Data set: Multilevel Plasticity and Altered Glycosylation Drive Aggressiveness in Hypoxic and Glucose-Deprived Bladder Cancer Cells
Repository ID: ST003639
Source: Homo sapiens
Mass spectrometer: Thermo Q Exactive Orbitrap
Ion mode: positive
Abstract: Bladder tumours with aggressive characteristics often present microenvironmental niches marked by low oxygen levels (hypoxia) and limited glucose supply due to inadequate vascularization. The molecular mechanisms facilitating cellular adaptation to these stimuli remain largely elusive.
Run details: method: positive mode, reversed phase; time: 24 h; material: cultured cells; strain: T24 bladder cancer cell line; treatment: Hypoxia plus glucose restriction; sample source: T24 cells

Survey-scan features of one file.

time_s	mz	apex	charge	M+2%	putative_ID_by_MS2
655	244.191	2.2e6	1	-	C13H26NO3+
655	198.185	4.0e5	-	-
659	117.103	4.0e6	-	-	C5H13N2O+
661	271.274	3.7e5	-	-
663	173.086	1.2e6	-	-
666	136.014	1.0e6	-	-
667	89.072	1.5e6	-	-
669	136.031	1.1e6	1	-
672	136.012	9.7e5	-	-
672	136.029	6.2e5	1	-
673	521.475	1.8e6	1	-
673	531.459	1.8e6	-	-
673	545.475	1.8e6	-	-	C36H65OS+
673	543.459	1.5e6	1	-
673	507.459	1.3e6	-	-
673	529.443	8.4e5	-	-
673	534.478	7.2e5	-	-
673	505.443	5.9e5	-	-	C33H61OS+
673	136.016	5.0e5	-	-
673	556.462	3.8e5	-	-
673	568.512	3.2e5	-	-
673	566.496	3.2e5	1	-
674	519.459	1.6e6	-	-	C34H63OS+
674	517.444	8.3e5	1	-
674	495.459	5.7e5	-	-
674	553.443	4.2e5	-	-
678	284.295	2.0e6	1	-
680	135.980	3.7e5	-	-
680	136.032	3.2e5	-	-
681	363.253	4.7e5	1	-
682	533.475	1.9e6	-	-
682	557.474	1.1e6	-	-
682	524.494	4.8e5	-	-
682	493.443	4.0e5	1	-
682	136.065	3.8e5	-	-
686	136.017	3.7e5	-	-
688	310.310	4.7e5	-	-
689	89.072	1.4e6	1	-
690	88.076	3.6e5	-	-
692	509.475	1.2e6	1	-
692	546.478	6.8e5	-	-
692	136.027	5.0e5	-	-
692	508.463	4.9e5	-	-
692	567.459	4.8e5	-	-
692	558.478	4.5e5	-	-
692	530.447	3.2e5	-	-
693	555.459	9.3e5	-	-
693	541.443	7.2e5	-	-
693	532.463	7.2e5	-	-
693	569.474	6.5e5	-	-
693	520.463	6.4e5	-	-
693	135.979	4.3e5	-	-
693	497.475	4.3e5	-	-
693	581.474	3.6e5	-	-
698	427.378	3.2e5	1	-
701	336.326	5.6e5	-	-
701	195.123	4.3e5	-	-
707	547.491	8.7e5	-	-
708	523.491	1.2e6	-	-
708	511.490	5.4e5	1	-
708	136.031	4.9e5	-	-
709	136.011	3.7e5	-	-
712	89.072	1.3e6	-	-
719	136.022	5.4e7	-	-
719	150.037	6.4e6	-	-	C8H8NS+
719	149.023	2.8e6	-	-
721	138.077	1.9e6	1	-	C5H8N5+
725	136.022	5.5e7	-	-
725	89.072	1.4e6	-	-
735	136.029	4.7e5	-	-
738	535.491	1.0e6	-	-
738	554.496	3.1e5	1	-
739	136.013	5.0e5	-	-
755	571.490	4.1e5	-	-
756	391.284	1.3e7	1	4
756	149.023	8.7e6	1	-
756	413.266	9.4e5	1	-
756	536.165	8.7e5	1	31
756	121.029	3.4e5	-	-
762	136.016	4.3e5	-	-
763	371.315	8.8e5	1	-	Di(2-ethylhexyl) adipate, C22H42O4 [M+H]+
767	136.022	5.1e7	-	-
767	89.072	1.3e6	1	-
774	684.201	7.0e5	-	-
774	401.341	3.4e5	-	-
779	136.016	4.0e5	-	-
779	135.980	3.7e5	-	-
782	338.341	1.4e7	1	3	FA 22:1 amide, C22H43NO [M+H]+
782	136.012	4.9e5	-	-
782	675.675	4.2e5	-	-
785	136.031	4.8e5	-	-
787	89.072	1.3e6	-	-
797	686.200	3.5e5	-	-
802	136.013	5.1e5	-	-
805	136.017	3.9e5	-	-
805	136.011	3.8e5	-	-
813	136.017	4.0e5	-	-
813	782.567	3.7e5	-	-
821	135.979	3.8e5	-	-
821	136.037	2.9e5	-	-
825	136.016	3.2e5	-	-
836	149.023	3.0e6	-	-
836	808.582	2.9e5	-	-
837	136.022	5.2e7	-	-	C7H6NS+
840	685.202	4.6e5	-	-
840	136.016	3.8e5	-	-
856	136.022	5.0e7	-	-	C7H6NS+
866	136.016	3.8e5	-	-
866	784.582	3.0e5	-	-
874	559.490	6.4e5	-	-
874	136.027	3.8e5	-	-
883	706.536	1.1e6	-	-	PC 30:0, C38H76NO8P [M+H]+
885	678.505	5.2e5	-	-	PC 28:0, C36H72NO8P [M+H]+
892	136.012	3.5e5	-	-
893	707.540	4.8e5	-	-
894	149.023	2.8e6	-	-	C8H5O3+
894	136.031	4.5e5	-	-
894	136.014	3.8e5	-	-
894	548.494	3.4e5	-	-
896	136.016	4.2e5	-	-
900	149.023	2.9e6	-	-	C8H5O3+
904	136.022	4.6e7	-	-
904	610.183	4.6e5	1	-
909	732.552	2.3e6	1	-
909	704.521	6.2e5	-	-	PC 30:1, C38H74NO8P [M+H]+
909	136.016	3.9e5	-	-
911	136.064	3.7e5	-	-
916	734.563	4.0e5	1	-
917	136.022	4.8e7	-	-
919	536.494	4.1e5	-	-
920	136.017	4.0e5	-	-
921	862.622	3.7e5	1	-
921	136.012	2.9e5	-	-
924	135.979	3.3e5	-	-
928	703.573	1.1e6	1	-
930	74.097	2.5e6	-	-
930	302.144	5.1e5	-	-
930	185.115	4.5e5	-	-
931	288.922	3.9e6	1	-
931	163.123	3.8e6	1	-
931	151.035	3.5e6	-	-
931	220.934	3.5e6	-	-
931	104.107	2.9e6	-	-
931	118.123	2.4e6	1	-	C6H16NO+
931	356.909	1.2e6	-	-
931	418.879	1.2e6	-	-
931	193.974	1.0e6	-	-
931	217.105	8.1e5	-	-
931	334.914	6.8e5	-	-
931	486.867	6.0e5	-	-
931	402.902	5.1e5	-	-
931	303.897	5.0e5	-	-
931	153.033	5.0e5	-	-
931	304.894	4.7e5	-	-
931	307.954	4.4e5	-	-
931	261.131	4.2e5	-	-
931	75.101	4.1e5	-	-
931	208.039	3.8e5	-	-
931	101.071	3.5e5	-	-
931	179.118	3.3e5	-	-
931	128.082	3.0e5	-	-
932	125.986	1.7e7	1	1
932	167.013	1.3e7	1	-
932	255.944	3.7e6	1	-
932	174.185	2.7e6	1	-
932	282.905	2.0e6	1	-
932	173.078	1.7e6	1	-
932	350.892	1.6e6	-	-
932	214.917	1.2e6	-	-
932	152.947	1.1e6	-	-
932	296.971	9.9e5	-	-
932	112.979	8.5e5	-	-
932	323.931	7.5e5	-	-
932	154.005	6.4e5	-	-
932	385.902	6.3e5	-	-
932	297.880	5.9e5	-	-
932	412.863	5.0e5	-	-
932	338.907	4.3e5	-	-
932	365.868	4.2e5	-	-
932	111.067	4.1e5	-	-
932	266.927	4.0e5	-	-
932	480.850	3.9e5	-	-
932	344.875	3.3e5	-	-
933	130.159	1.2e7	1	-
933	181.988	3.9e6	1	-
933	153.993	3.8e6	1	-
933	109.522	3.3e6	-	-
933	97.992	2.4e6	-	-
933	139.018	2.1e6	-	-
933	270.919	1.5e6	-	-
933	139.988	1.2e6	-	-
933	311.946	8.6e5	-	-
933	312.943	7.7e5	-	-
933	115.964	7.4e5	-	-
933	184.986	6.6e5	-	-
933	298.877	6.2e5	-	-
933	141.983	5.0e5	-	-
933	366.865	4.4e5	-	-
933	339.903	3.5e5	-	-
933	137.998	2.9e5	-	-
935	111.021	1.1e6	-	-
935	156.991	6.4e5	-	-
935	112.018	4.6e5	-	-
936	301.141	2.8e6	-	-
936	271.916	2.1e6	1	-
936	115.964	6.9e5	-	-
936	124.041	4.7e5	-	-
936	121.958	4.1e5	-	-
936	91.028	3.9e5	-	-
936	157.084	3.9e5	-	-
936	190.979	3.5e5	-	-
936	317.115	3.3e5	-	-
937	110.020	1.1e7	-	-
937	144.982	4.9e6	1	44
937	81.521	4.9e6	-	-
937	123.041	3.5e6	1	16
937	89.009	1.2e6	-	-
937	109.023	7.4e5	-	-
937	178.991	4.5e5	-	-
937	164.067	3.5e5	-	-
939	145.035	5.4e6	1	9
939	110.522	8.7e5	-	-
939	140.951	6.3e5	-	-
939	82.014	5.9e5	-	-
939	165.983	5.5e5	-	-
939	125.964	4.4e5	-	-
939	205.972	4.2e5	-	-
939	233.967	2.9e5	-	-
940	154.990	1.9e7	1	-
940	194.966	4.5e6	-	-
940	166.971	1.5e6	-	-
940	222.961	9.1e5	-	-
940	196.962	3.7e5	-	-
940	300.920	3.5e5	-	-
940	82.023	3.1e5	-	-
940	104.009	3.0e5	-	-
941	203.976	1.0e6	-	-
942	162.071	5.7e5	-	-
942	143.030	3.1e5	-	-
944	147.034	3.7e5	-	-
945	143.040	3.8e7	1	-
945	89.507	5.0e6	-	-
945	247.943	2.8e6	1	-
945	219.948	1.4e6	-	-
945	231.971	1.3e6	-	-
945	246.946	6.5e5	-	-
945	215.993	3.8e5	-	-
946	102.014	1.1e7	1	-
946	144.024	9.3e5	-	-
946	138.995	7.3e5	-	-
947	152.995	1.2e6	-	-
947	193.065	6.3e5	-	-
947	328.915	3.2e5	-	-
949	155.991	4.2e5	-	-
950	90.009	4.2e5	-	-
951	88.510	4.2e5	-	-
954	89.507	6.0e6	-	-
955	299.913	3.6e5	-	-
956	246.935	7.0e5	-	-
956	99.014	5.4e5	-	-
956	214.040	4.9e5	-	-
957	169.977	3.4e6	1	3
957	169.998	8.1e5	-	-
959	113.964	3.1e7	-	-
959	195.925	5.5e5	-	-
959	149.956	3.9e5	-	-
960	171.993	1.2e7	1	-
960	111.985	9.2e5	-	-
961	275.889	1.0e6	-	-
961	199.988	7.1e5	-	-
964	130.967	2.2e7	-	-
965	113.958	3.5e5	-	-
969	148.977	6.8e6	-	-
994	141.959	1.3e7	-	-
1003	99.014	3.0e5	-	-
1023	99.014	3.1e5	-	-
1030	148.977	4.0e6	-	-
1056	99.014	3.7e5	-	-
